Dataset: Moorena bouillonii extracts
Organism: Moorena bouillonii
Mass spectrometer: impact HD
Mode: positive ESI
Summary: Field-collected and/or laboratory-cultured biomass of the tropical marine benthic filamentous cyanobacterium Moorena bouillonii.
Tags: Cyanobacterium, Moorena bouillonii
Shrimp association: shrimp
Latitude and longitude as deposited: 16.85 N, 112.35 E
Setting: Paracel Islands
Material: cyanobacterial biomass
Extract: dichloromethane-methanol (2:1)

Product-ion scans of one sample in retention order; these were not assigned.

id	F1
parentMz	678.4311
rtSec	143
MZ	RelativeIntensity
142.0996	8
169.0254	13
210.1325	19
224.1484	12
252.1063	8
262.1284	145
263.1308	19
283.1035	17
297.0824	8
310.1514	11
318.2324	10
324.1677	43
376.2020	141
377.2047	32
377.2323	18
396.1916	20
438.2423	107
439.2446	30
440.2482	8
474.2914	10
489.2923	95
490.2932	26
551.3293	59
552.3333	18
616.3939	84
617.3945	28
618.3820	11
678.4307	999

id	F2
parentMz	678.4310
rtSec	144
MZ	RelativeIntensity
100.0831	7
138.0285	8
169.0257	10
210.1320	31
224.1503	16
252.1069	15
262.1279	144
263.1331	16
283.1046	21
310.1509	8
324.1688	43
325.1696	12
362.1860	10
376.2025	156
377.2069	27
396.1930	18
438.2419	105
439.2440	35
440.2487	8
489.2898	82
490.2953	23
491.2966	7
551.3295	69
552.3289	22
616.3922	83
617.3950	29
618.3762	12
678.4313	999

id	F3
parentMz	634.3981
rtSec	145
MZ	RelativeIntensity
156.1152	74
210.1319	327
211.1359	51
223.0420	96
224.1479	212
225.0558	113
232.1152	110
237.0583	290
239.0738	408
240.0772	50
280.1393	80
318.2296	171
350.1485	460
352.1645	514
353.1700	84
355.2510	85
377.2318	58
394.1770	143
394.2114	71
477.2535	240
478.2578	46
479.2697	202
480.2741	52
518.3562	59
588.3619	134
589.3639	64
632.3878	769
634.3978	999

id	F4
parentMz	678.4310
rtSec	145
MZ	RelativeIntensity
169.0260	11
197.0586	8
210.1317	35
224.1496	13
232.1184	11
248.1124	10
262.1285	170
263.1315	30
283.1032	25
324.1682	47
325.1728	11
362.1845	16
376.2026	162
377.2071	36
396.1927	33
424.2237	10
438.2416	129
439.2410	39
474.2884	10
489.2914	112
490.2952	26
523.2991	8
551.3279	72
552.3300	21
616.3925	85
617.3971	38
618.3986	9
678.4307	999

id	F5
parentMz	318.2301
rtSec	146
MZ	RelativeIntensity
93.0388	78
106.0566	62
109.0719	109
133.0770	62
155.0624	64
159.0570	51
159.0943	78
171.0958	75
318.2308	999

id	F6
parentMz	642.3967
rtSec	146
MZ	RelativeIntensity
86.0651	512
86.9760	88
87.0691	27
100.0837	35
115.0114	29
125.0704	38
131.0451	22
142.0991	34
153.0699	28
156.1164	30
173.0607	275
182.1335	23
184.1157	31
201.0560	39
210.1323	166
211.1352	43
212.0562	29
224.1497	93
228.1483	18
286.1532	387
287.1588	58
314.1492	999
315.1520	163
328.1664	21
340.2012	49
342.1814	21
355.2519	44
372.2289	28

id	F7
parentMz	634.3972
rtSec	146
MZ	RelativeIntensity
156.1169	103
210.1310	373
223.0421	113
224.1493	125
225.0570	120
232.1153	91
237.0576	318
239.0732	328
240.0763	49
250.1275	49
280.1399	64
318.2282	185
350.1486	457
351.1516	100
352.1647	446
353.1663	71
355.2491	104
377.2326	84
394.1802	88
394.2124	52
477.2542	235
478.2571	60
479.2707	195
518.3543	68
588.3599	170
593.3411	60
632.3872	900
634.3985	999

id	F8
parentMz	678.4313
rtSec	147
MZ	RelativeIntensity
138.0282	9
169.0262	10
210.1323	32
224.1473	13
232.1148	13
252.1065	13
262.1280	173
263.1328	27
283.1016	27
310.1485	13
324.1680	53
325.1733	10
362.1871	28
376.2029	167
377.2053	46
396.1905	18
424.2203	13
438.2409	123
439.2450	28
474.2877	10
489.2912	98
490.2934	35
523.3042	10
551.3310	85
552.3353	20
616.3932	83
617.3948	31
678.4315	999

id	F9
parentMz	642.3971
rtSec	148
MZ	RelativeIntensity
86.0650	420
86.9763	87
87.0692	21
100.0831	37
115.0116	23
131.0460	24
142.1005	22
156.1167	36
173.0607	339
174.0644	25
184.1146	34
198.0396	49
201.0564	35
210.1326	157
212.0567	64
216.0825	20
224.1483	127
286.1527	382
287.1572	70
313.1597	27
314.1489	999
315.1522	156
316.1574	43
331.1736	28
340.2029	45
342.1806	35
355.2536	32
611.1262	24

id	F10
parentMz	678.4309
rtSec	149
MZ	RelativeIntensity
169.0270	11
210.1315	44
224.1477	9
232.1158	17
262.1275	177
263.1320	23
265.1363	10
283.1043	26
324.1696	49
362.1850	38
363.1910	10
376.2028	170
377.2068	38
396.1942	27
424.2249	22
438.2399	118
439.2422	25
474.2928	14
489.2903	92
490.2912	26
523.2938	9
551.3279	72
552.3289	19
616.3930	100
617.3939	32
618.3901	9
634.3990	10
678.4305	999

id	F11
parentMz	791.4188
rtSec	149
MZ	RelativeIntensity
164.0854	999
165.0894	137
182.1340	57
192.0827	503
193.0867	72
210.1314	84
220.0802	477
221.0822	57
254.1190	92
310.1484	280
352.1485	112
383.1891	100
391.1729	254
392.1772	61
401.2367	58
409.2201	71
445.2227	611
446.2249	195
447.2217	55
500.2654	83
501.2505	692
502.2538	240
503.2535	92
572.3255	94
600.3212	831
601.3245	236
602.3275	98
791.4177	398

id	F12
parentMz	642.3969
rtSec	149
MZ	RelativeIntensity
86.0652	454
86.9768	67
100.0822	78
115.0113	54
125.0694	31
131.0461	57
173.0603	266
180.0273	49
184.1129	34
198.0399	83
199.0452	29
201.0562	49
210.1317	209
212.0576	97
213.0942	41
216.0839	69
224.1472	157
225.1532	30
286.1530	390
287.1561	58
314.1490	999
315.1520	172
316.1526	33
340.1716	38
340.1988	60
342.1756	32
355.2504	35
372.2308	33

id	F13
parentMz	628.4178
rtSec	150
MZ	RelativeIntensity
86.0659	72
100.0832	91
100.9940	32
142.0990	34
143.0467	21
156.1165	45
196.1170	83
210.1315	661
211.1348	72
216.0853	40
223.0424	59
224.1480	999
225.1520	99
228.1414	23
237.0582	108
270.1546	82
298.1529	146
299.1589	22
310.1507	25
318.2301	39
326.1492	20
328.1644	34
329.1700	20
339.1842	29
350.1485	171
355.2512	47
477.2525	94
625.0357	43

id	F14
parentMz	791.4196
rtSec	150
MZ	RelativeIntensity
111.0529	65
135.0552	71
164.0858	999
165.0881	119
182.1341	66
192.0831	471
210.1315	92
220.0803	368
221.0838	59
254.1173	95
310.1490	240
352.1467	102
383.1866	59
391.1732	249
392.1752	67
409.2206	78
445.2222	559
446.2257	185
447.2244	73
500.2674	91
501.2516	539
502.2550	177
503.2542	68
572.3245	75
600.3214	662
601.3229	192
602.3292	101
791.4175	337

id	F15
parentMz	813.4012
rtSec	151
MZ	RelativeIntensity
185.1084	8
210.1331	21
224.1493	7
412.2100	7
415.6877	10
543.2523	9
729.9375	6
810.4698	6
810.5216	14
811.5102	7
813.4014	999

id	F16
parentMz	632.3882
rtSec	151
MZ	RelativeIntensity
156.1168	73
168.0788	55
210.1321	473
211.1350	131
223.0423	173
224.1485	276
225.0572	278
225.1526	124
232.1156	157
237.0578	430
239.0747	167
280.1406	137
350.1491	579
351.1520	129
352.1655	347
355.2505	107
377.2345	80
380.1954	98
394.1780	103
394.2131	77
477.2542	220
478.2560	90
479.2670	169
507.3062	56
518.3568	65
588.3626	95
593.3429	52
632.3878	999

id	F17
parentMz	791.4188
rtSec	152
MZ	RelativeIntensity
164.0855	999
165.0886	101
182.1331	76
192.0832	485
193.0844	55
210.0965	58
210.1315	120
220.0804	467
221.0830	62
254.1188	99
274.1312	54
310.1480	275
352.1467	112
383.1888	88
391.1731	266
401.2360	77
409.2219	84
445.2218	635
446.2263	188
447.2265	53
500.2656	94
501.2507	740
502.2537	227
572.3230	81
600.3222	773
601.3233	268
602.3242	108
791.4196	399

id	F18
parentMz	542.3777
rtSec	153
MZ	RelativeIntensity
86.0656	37
100.0830	999
101.0863	61
111.0552	13
170.0975	44
186.1291	24
200.1464	30
214.1272	28
214.1628	991
215.1670	152
216.1661	11
224.1499	11
228.1436	40
242.1600	774
243.1638	101
244.1659	14
415.1778	11
416.2346	244
417.2384	48
418.2448	19

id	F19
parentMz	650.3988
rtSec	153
MZ	RelativeIntensity
210.1319	141
211.0409	100
224.1479	82
225.0599	66
232.1173	42
246.0963	80
250.1289	48
264.1062	47
266.0887	59
338.1483	144
355.2493	81
368.1586	54
377.2319	60
378.1804	77
393.1936	42
395.2459	41
410.2097	130
411.2149	43
465.2516	65
491.2690	42
497.3540	81
523.2963	56
532.3704	76
602.3788	248
603.3806	76
607.3560	77
648.3842	687
650.3981	999

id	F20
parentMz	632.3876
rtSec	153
MZ	RelativeIntensity
156.1156	92
210.1315	386
211.1348	98
223.0413	149
224.1485	181
225.0566	283
232.1151	98
237.0576	394
238.0626	66
239.0728	135
250.1256	72
253.0564	120
280.1404	112
350.1485	695
351.1522	141
352.1646	426
355.2519	111
377.2332	120
380.1986	63
394.2121	64
397.1746	167
477.2549	237
478.2596	90
479.2682	198
507.2978	96
588.3640	87
593.3389	69
632.3881	999

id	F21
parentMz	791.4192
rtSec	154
MZ	RelativeIntensity
164.0854	999
165.0895	92
182.1342	82
192.0826	462
193.0867	58
210.1306	101
220.0797	582
221.0839	87
254.1186	131
310.1468	400
311.1509	62
352.1472	95
383.1906	81
391.1742	358
392.1761	67
401.2381	68
409.2202	106
445.2221	768
446.2237	205
500.2652	109
501.2512	862
502.2515	248
503.2552	93
572.3253	118
600.3203	855
601.3210	275
602.3224	102
791.4189	531

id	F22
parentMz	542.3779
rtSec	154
MZ	RelativeIntensity
100.0829	999
101.0864	69
111.0525	27
113.0317	45
170.0964	24
186.1317	20
200.1449	11
214.1311	17
214.1630	987
215.1667	142
216.1666	10
242.1602	767
243.1631	103
244.1653	15
416.2357	173
417.2381	38
427.3102	13

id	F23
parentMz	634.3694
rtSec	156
MZ	RelativeIntensity
100.0834	195
196.1517	252
206.1335	146
210.1315	257
224.1481	792
237.0579	302
246.1316	262
250.1264	151
253.0540	980
264.1427	271
283.1028	142
350.1475	374
352.1648	209
355.2522	247
365.1501	362
376.1657	308
377.2339	205
380.1608	360
391.2486	196
397.1766	892
476.3053	295
477.2508	137
492.2533	150
524.2831	254
605.3415	292
616.3553	326
632.3892	706
634.3721	999

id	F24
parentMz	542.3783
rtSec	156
MZ	RelativeIntensity
100.0831	999
101.0867	76
113.0325	207
114.0362	20
128.0841	12
146.0940	49
147.0931	13
154.0637	14
168.0803	23
170.0959	11
186.1659	11
200.1472	13
214.1285	18
214.1630	870
215.1669	131
242.1600	723
243.1632	109
264.1824	32
266.2007	16
282.1944	56
283.1958	12
348.2462	24
366.2563	18
367.2600	19
416.2344	153
417.2402	48
427.3114	42
428.3127	22

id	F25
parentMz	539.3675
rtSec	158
MZ	RelativeIntensity
100.0829	947
101.0859	47
113.0322	999
114.0356	72
128.0811	38
146.0947	235
147.0947	47
154.0629	72
168.0802	97
214.1636	646
215.1676	68
221.1376	52
242.1601	440
243.1621	45
252.1441	96
264.1818	141
266.1989	76
282.1934	231
283.1975	39
284.2083	36
348.2446	110
363.2928	46
366.2558	118
367.2542	48
409.2984	37
416.2365	73
427.3114	243
428.3133	68

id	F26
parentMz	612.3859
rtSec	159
MZ	RelativeIntensity
96.0147	77
100.0831	84
114.0279	25
142.0987	75
152.0477	22
156.1164	24
169.0649	18
182.0980	69
196.1510	135
197.1549	19
200.1464	19
210.0952	161
210.1316	104
211.0983	19
224.1121	108
224.1484	999
225.1148	16
225.1514	139
228.1435	17
310.1540	35
337.2028	240
338.2064	49
355.2508	116
356.2541	23
450.2910	41
465.3289	18
578.3783	97
579.3816	35

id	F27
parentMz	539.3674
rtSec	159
MZ	RelativeIntensity
100.0829	606
101.0868	44
109.0363	46
113.0324	999
114.0356	73
128.0818	49
146.0942	255
147.0944	50
154.0635	79
168.0809	121
172.0760	37
214.1629	334
221.1360	41
242.1597	221
252.1451	78
264.1828	155
265.1858	41
266.1982	74
282.1942	277
283.1966	67
284.2100	34
300.2054	42
348.2442	97
366.2561	109
367.2570	83
416.2356	51
427.3102	296
428.3145	54

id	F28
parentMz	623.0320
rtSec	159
MZ	RelativeIntensity
86.0651	39
100.0831	37
269.9234	35
270.1572	41
289.9307	56
298.1534	107
331.9446	83
351.9511	64
393.9637	148
413.9706	104
415.9659	108
455.9826	152
457.9778	47
475.9896	170
477.9850	274
540.0038	736
541.0066	88
558.0146	254
623.0314	999

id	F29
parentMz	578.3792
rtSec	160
MZ	RelativeIntensity
96.0146	363
97.0349	33
100.0827	331
101.0864	31
114.0283	180
142.0977	41
182.0980	169
183.1011	19
196.1515	599
197.1556	86
210.0951	478
210.1323	72
211.0994	81
212.1460	29
213.1472	19
224.1109	652
224.1483	999
225.1145	52
225.1519	139
240.1452	23
309.2057	28
337.2005	463
338.2037	94
355.2505	414
356.2538	124
450.2915	57
465.3260	42
578.3788	209

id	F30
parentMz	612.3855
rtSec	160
MZ	RelativeIntensity
96.0149	96
100.0830	100
112.0117	17
114.0276	27
142.0987	71
152.0477	26
154.1000	19
156.1161	18
169.0648	17
182.0979	84
196.1513	152
197.1551	19
210.0952	171
210.1314	106
211.0983	20
224.1121	114
224.1482	999
225.1150	17
225.1517	146
310.1540	26
337.2027	227
338.2061	45
355.2510	111
356.2531	27
450.2903	40
465.3279	18
578.3783	96
579.3811	34

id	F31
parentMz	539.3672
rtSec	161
MZ	RelativeIntensity
100.0830	280
101.0864	34
109.0374	34
113.0323	999
114.0357	53
126.0654	38
146.0943	262
147.0957	40
154.0645	61
168.0806	106
214.1621	55
236.1844	37
242.1600	54
252.1445	68
264.1818	164
266.1982	70
282.1939	243
283.1957	41
284.2090	38
300.2053	55
348.2449	91
363.2938	36
366.2568	99
367.2556	45
391.2880	42
409.2978	37
427.3103	219
428.3151	63

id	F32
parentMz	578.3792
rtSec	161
MZ	RelativeIntensity
96.0146	351
97.0177	26
97.0344	38
100.0832	347
101.0848	22
114.0276	171
142.0988	41
152.0500	20
182.0968	123
183.0992	25
196.1507	385
197.1556	56
210.0953	436
210.1314	74
211.0992	65
224.1114	579
224.1481	999
225.1119	43
225.1534	96
242.1613	21
309.2067	41
337.2025	314
338.2065	74
355.2520	344
356.2531	88
450.2884	28
465.3261	43
578.3784	175

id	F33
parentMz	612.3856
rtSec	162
MZ	RelativeIntensity
96.0149	88
100.0830	100
114.0275	25
142.0988	81
152.0479	18
154.0996	19
169.0656	20
182.0981	81
196.1151	16
196.1511	150
197.1548	20
200.1463	15
210.0952	171
210.1316	119
211.0989	22
224.1124	114
224.1484	999
225.1517	148
228.1434	18
310.1546	29
337.2030	254
338.2061	53
355.2510	119
356.2546	22
450.2916	48
465.3278	22
578.3783	100
579.3823	37

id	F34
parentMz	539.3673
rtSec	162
MZ	RelativeIntensity
100.0830	255
109.0371	45
113.0324	999
114.0354	82
128.0800	49
146.0942	260
147.0950	48
154.0641	45
168.0812	111
168.1186	35
170.1333	41
175.1279	34
221.1370	37
236.1856	45
252.1458	107
264.1833	144
266.1971	67
282.1946	237
283.1972	45
300.2054	50
348.2444	92
363.2931	36
366.2558	112
367.2566	68
409.3000	36
427.3115	256
428.3131	66
537.3384	55

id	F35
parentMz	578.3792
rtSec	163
MZ	RelativeIntensity
96.0148	516
100.0831	439
101.0871	43
114.0282	186
115.0316	24
142.0996	46
149.0024	26
182.0981	209
183.0989	20
196.1508	447
197.1547	117
210.0950	454
210.1315	138
211.0973	56
224.1118	480
224.1484	999
225.1155	68
225.1525	141
226.1195	19
337.2032	398
338.2066	80
355.2491	352
356.2542	98
357.2520	20
450.2883	44
465.3265	34
575.3503	32
578.3779	196

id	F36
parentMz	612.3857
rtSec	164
MZ	RelativeIntensity
96.0147	89
100.0831	112
112.0114	19
114.0273	29
142.0988	83
152.0484	23
154.1006	17
169.0652	17
182.0977	81
196.1148	29
196.1512	155
197.1548	24
210.0952	181
210.1316	146
211.0980	18
211.1349	17
224.1121	119
224.1483	999
225.1517	149
310.1537	30
337.2030	258
338.2063	55
355.2512	125
356.2541	24
450.2912	44
465.3290	21
578.3785	108
579.3809	40

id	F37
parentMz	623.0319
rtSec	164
MZ	RelativeIntensity
86.0653	59
210.1313	47
269.9235	37
270.1563	44
289.9315	49
298.1534	102
331.9441	83
351.9514	70
353.9464	36
393.9642	175
395.9596	36
413.9706	99
415.9667	110
455.9830	153
457.9795	47
475.9897	156
477.9857	296
540.0041	815
541.0059	94
558.0151	252
559.0188	37
623.0317	999

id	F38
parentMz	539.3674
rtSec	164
MZ	RelativeIntensity
100.0830	280
107.0577	43
109.0373	56
113.0322	999
114.0358	74
146.0934	179
147.0947	40
154.0631	36
168.0803	118
168.1174	53
170.1353	46
175.1291	39
221.1393	36
236.1878	43
252.1443	92
264.1815	153
265.1860	47
266.1971	75
282.1936	212
283.1987	54
300.2047	90
348.2460	88
366.2552	122
367.2566	80
409.3034	47
427.3107	237
428.3154	57
537.3400	146

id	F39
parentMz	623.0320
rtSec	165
MZ	RelativeIntensity
86.0653	59
125.9653	36
210.1322	48
270.1570	38
287.9347	38
289.9317	58
290.9167	42
298.1534	95
329.9491	40
331.9448	104
333.9411	41
351.9507	91
353.9477	41
373.9572	39
393.9641	206
395.9600	41
413.9715	142
415.9676	115
455.9833	182
457.9795	59
475.9896	180
477.9861	326
478.9853	38
540.0043	834
541.0078	109
558.0150	290
620.3869	37
623.0319	999

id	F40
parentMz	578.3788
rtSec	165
MZ	RelativeIntensity
96.0151	256
100.0824	259
114.0271	98
133.0603	34
136.0882	28
149.0001	31
152.0477	32
182.0970	79
196.0790	35
196.1138	40
196.1504	399
197.1543	41
210.0949	276
210.1327	212
211.1014	30
211.1353	28
224.1129	325
224.1484	999
225.1113	40
225.1514	107
337.2026	116
355.2508	176
356.2538	63
450.2898	29
462.2676	34
575.3487	101
576.3624	71
578.3770	102

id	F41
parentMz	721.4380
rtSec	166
MZ	RelativeIntensity
197.0627	14
210.1324	34
224.1478	20
226.0537	15
248.1103	71
249.1151	9
282.1568	11
340.1257	24
341.1367	8
362.1849	126
363.1906	22
367.1768	9
377.2310	17
467.2384	15
474.2910	9
481.2510	38
489.2905	77
490.2957	19
602.3767	91
603.3816	29
604.3854	12
608.3524	24
664.4188	11
666.3943	17
718.4194	9
718.4758	10
719.4514	12
721.4374	999

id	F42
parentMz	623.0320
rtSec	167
MZ	RelativeIntensity
210.1315	48
269.9241	39
287.9350	36
289.9319	65
290.9153	37
298.1541	40
331.9443	101
351.9510	75
353.9479	37
373.9575	35
393.9642	191
413.9716	120
415.9669	120
455.9833	180
457.9796	50
475.9895	184
477.9860	314
478.9824	38
540.0040	853
541.0067	100
558.0157	284
620.3870	41
623.0316	999

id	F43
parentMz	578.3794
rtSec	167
MZ	RelativeIntensity
96.0139	92
98.0668	41
100.0479	27
100.0841	159
136.0889	34
149.0031	47
152.0480	33
168.0793	38
182.0968	44
196.0795	30
196.1512	179
197.1523	26
198.0415	28
210.0954	144
210.1316	168
211.1380	39
212.1151	36
224.1127	125
224.1480	999
225.1508	110
268.1391	39
337.2019	100
355.2529	90
465.3250	33
469.3248	27
530.3510	30
576.3478	54
578.3819	45

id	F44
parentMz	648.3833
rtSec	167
MZ	RelativeIntensity
100.0823	40
168.0788	54
182.1352	43
210.1317	510
211.0400	69
211.1345	98
224.1493	115
225.0570	228
232.1147	59
250.1268	53
294.1198	42
338.1491	359
339.1526	57
355.2495	74
377.2333	44
394.1752	113
395.2463	60
410.2067	57
465.2516	176
532.3706	94
578.3750	121
579.3817	47
602.3752	356
603.3836	115
604.3852	40
607.3558	92
646.4100	72
648.3848	999

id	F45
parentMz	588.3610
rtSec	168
MZ	RelativeIntensity
100.0831	8
183.0406	9
204.1180	7
206.0624	9
208.1146	8
210.1315	36
224.1474	24
225.1536	10
232.1145	14
234.0951	15
248.1110	200
249.1136	18
250.1315	7
306.1220	11
310.1521	7
348.1698	376
349.1722	72
350.1751	13
362.1853	40
363.2159	16
461.2626	10
475.2713	91
476.2780	33
488.3050	10
489.2936	12
558.0164	27
586.0435	12
588.3608	999

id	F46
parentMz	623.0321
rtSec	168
MZ	RelativeIntensity
269.9237	36
289.9311	62
290.9142	44
331.9437	109
333.9393	38
351.9518	82
353.9467	42
393.9637	202
395.9599	41
413.9717	130
415.9658	118
455.9835	184
457.9787	58
475.9902	203
477.9862	337
478.9843	45
540.0042	886
541.0056	98
558.0154	279
620.3870	53
623.0316	999

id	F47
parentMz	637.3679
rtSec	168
MZ	RelativeIntensity
196.1527	21
206.1346	29
210.1313	126
224.1488	109
246.1316	28
250.1269	26
251.0756	29
253.0529	55
264.1434	39
269.0866	26
283.1021	23
352.1658	22
365.1498	171
366.1508	32
391.2485	38
397.1770	185
398.1805	33
476.3056	45
492.2525	96
493.2563	25
524.2811	41
605.3406	252
606.3427	85
616.3571	27
634.3710	110
635.3699	69
635.4304	110
637.3669	999

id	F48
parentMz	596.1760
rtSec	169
MZ	RelativeIntensity
88.0449	75
100.0826	38
102.0623	999
103.0664	53
120.0753	302
121.0752	34
196.1158	27
198.0403	28
199.0788	35
210.1323	274
224.1484	235
225.1504	43
253.1565	25
295.1720	35
326.1864	39
400.2553	57
414.2681	26
432.2823	630
433.2851	120
434.2792	166
435.2836	24
468.2604	73
470.2541	52
560.1983	415
561.2000	86
562.1968	116
593.4160	36
596.1749	137

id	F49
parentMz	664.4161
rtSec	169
MZ	RelativeIntensity
155.0459	18
210.1318	45
220.1170	29
234.1307	27
250.0902	18
250.1272	31
260.1131	111
261.1161	16
268.1390	44
278.1241	63
310.1525	85
374.1864	28
377.2331	27
392.1984	75
393.1991	15
395.2437	35
424.2250	162
425.2300	44
487.2767	36
505.2859	43
506.2892	16
537.3129	90
538.3196	32
614.3795	30
632.3864	83
633.3922	23
634.3672	17
664.4148	999

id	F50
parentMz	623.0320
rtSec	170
MZ	RelativeIntensity
269.9241	39
289.9317	51
290.9162	35
331.9435	100
351.9520	72
353.9473	44
393.9634	179
413.9709	120
415.9663	117
455.9827	159
457.9794	54
475.9901	178
477.9857	318
478.9851	35
540.0041	839
541.0058	102
558.0151	275
620.3850	53
623.0318	999

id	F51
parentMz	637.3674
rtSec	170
MZ	RelativeIntensity
196.1513	20
206.1338	23
210.1314	255
224.1481	119
246.1316	35
251.0744	21
253.0538	30
264.1434	27
269.0868	24
283.1031	26
365.1499	173
366.1533	32
377.2344	26
391.2504	21
397.1768	187
398.1811	44
476.3047	48
492.2532	94
493.2554	31
524.2824	42
562.3458	21
605.3408	266
606.3422	82
616.3575	21
634.3736	87
635.3759	56
635.4335	291
637.3678	999
